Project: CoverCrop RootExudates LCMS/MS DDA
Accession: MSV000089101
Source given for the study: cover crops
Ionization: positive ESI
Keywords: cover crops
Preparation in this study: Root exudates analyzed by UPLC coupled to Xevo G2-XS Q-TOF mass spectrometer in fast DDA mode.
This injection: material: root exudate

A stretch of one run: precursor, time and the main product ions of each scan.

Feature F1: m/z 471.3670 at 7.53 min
|idx|m/z|relative abundance|
|---|---|---|
|1|443.2372|3|
|2|427.2079|4|
|3|414.2614|3|
|4|310.2949|26|
|5|309.2911|100|
|6|295.1252|4|
|7|260.2210|3|
|8|250.1562|3|
|9|226.0544|6|
|10|222.1120|5|
|11|210.1829|5|
|12|189.0584|3|
|13|149.0237|5|
|14|121.0680|3|

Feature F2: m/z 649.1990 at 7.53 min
|idx|m/z|relative abundance|
|---|---|---|
|1|632.3358|78|
|2|609.2869|54|
|3|560.7857|57|
|4|536.0178|55|
|5|516.2218|55|
|6|443.0549|68|
|7|442.7180|54|
|8|435.1382|100|
|9|435.1237|70|
|10|428.2162|71|
|11|385.1110|61|
|12|269.1064|62|
|13|227.1883|67|
|14|215.0917|54|

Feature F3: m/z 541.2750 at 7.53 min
|idx|m/z|relative abundance|
|---|---|---|
|1|541.2816|100|
|2|533.3741|7|
|3|501.1675|4|
|4|461.2996|4|
|5|459.2743|4|
|6|338.1442|3|
|7|324.2333|4|
|8|286.2010|4|
|9|265.1212|8|
|10|259.1490|3|
|11|227.1640|3|
|12|185.1433|3|
|13|143.0751|5|
|14|127.0803|5|

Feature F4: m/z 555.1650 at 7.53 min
|idx|m/z|relative abundance|
|---|---|---|
|1|522.3014|41|
|2|501.1961|52|
|3|454.2537|35|
|4|448.2109|38|
|5|356.1251|48|
|6|353.1536|35|
|7|327.1328|98|
|8|327.1212|100|
|9|305.1072|53|
|10|299.0542|44|
|11|269.0854|77|
|12|265.1104|68|
|13|229.0700|55|
|14|157.0555|58|

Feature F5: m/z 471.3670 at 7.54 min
|idx|m/z|relative abundance|
|---|---|---|
|1|464.2671|5|
|2|429.2031|5|
|3|397.2292|7|
|4|349.1484|9|
|5|329.1335|6|
|6|310.2948|30|
|7|309.2929|100|
|8|265.1105|8|
|9|249.0999|6|
|10|210.1897|5|
|11|207.0716|5|
|12|181.0932|10|
|13|133.1010|6|
|14|93.0722|7|

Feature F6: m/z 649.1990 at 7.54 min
|idx|m/z|relative abundance|
|---|---|---|
|1|593.2045|50|
|2|591.3145|42|
|3|575.2883|42|
|4|540.6844|58|
|5|482.9659|62|
|6|435.1186|63|
|7|421.1491|42|
|8|386.2184|56|
|9|290.1492|48|
|10|266.1263|59|
|11|247.1047|46|
|12|229.0527|100|
|13|215.0941|48|
|14|149.0216|48|

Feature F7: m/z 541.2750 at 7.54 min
|idx|m/z|relative abundance|
|---|---|---|
|1|513.2615|83|
|2|506.2221|66|
|3|505.2710|68|
|4|478.8899|74|
|5|468.2330|57|
|6|437.2408|52|
|7|378.2000|100|
|8|370.7717|71|
|9|301.0680|83|
|10|274.1867|69|
|11|227.0950|83|
|12|187.0416|51|
|13|165.0981|52|
|14|142.0799|60|

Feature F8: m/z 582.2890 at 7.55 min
|idx|m/z|relative abundance|
|---|---|---|
|1|582.2874|100|
|2|573.3026|14|
|3|562.6144|17|
|4|517.3220|9|
|5|501.0412|9|
|6|486.1673|13|
|7|453.2595|11|
|8|430.7241|9|
|9|423.1898|13|
|10|305.1805|14|
|11|297.2570|9|
|12|265.1083|10|
|13|238.1855|9|
|14|195.1964|9|

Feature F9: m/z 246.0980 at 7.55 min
|idx|m/z|relative abundance|
|---|---|---|
|1|232.1207|8|
|2|231.1127|39|
|3|231.1029|100|
|4|230.1067|16|
|5|230.0955|65|
|6|217.1034|4|
|7|217.0874|7|
|8|206.0805|8|
|9|203.1107|8|
|10|202.0814|5|
|11|131.0808|5|
|12|128.0547|5|
|13|124.0885|21|
|14|81.0611|4|

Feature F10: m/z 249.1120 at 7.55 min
|idx|m/z|relative abundance|
|---|---|---|
|1|235.1495|69|
|2|222.1241|37|
|3|221.1210|100|
|4|217.1114|32|
|5|189.1757|40|
|6|175.0642|29|
|7|170.1175|24|
|8|168.1088|24|
|9|161.0402|28|
|10|148.0883|50|
|11|147.0271|31|
|12|133.1029|25|
|13|107.0472|25|
|14|105.0695|27|

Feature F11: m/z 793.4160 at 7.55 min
|idx|m/z|relative abundance|
|---|---|---|
|1|793.4171|100|
|2|743.3484|2|
|3|740.2693|2|
|4|728.3262|4|
|5|723.7628|3|
|6|709.2437|2|
|7|618.7070|2|
|8|583.6285|2|
|9|531.2700|3|
|10|511.1484|2|
|11|438.7015|2|
|12|281.2103|2|
|13|265.1134|2|
|14|252.1602|2|

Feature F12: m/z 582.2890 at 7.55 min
|idx|m/z|relative abundance|
|---|---|---|
|1|573.3006|55|
|2|553.2972|56|
|3|543.1589|100|
|4|543.1340|54|
|5|543.1005|63|
|6|466.2107|94|
|7|462.2428|88|
|8|459.1914|53|
|9|428.2899|54|
|10|417.1902|62|
|11|409.2293|59|
|12|395.1978|87|
|13|210.1596|53|
|14|112.1159|62|
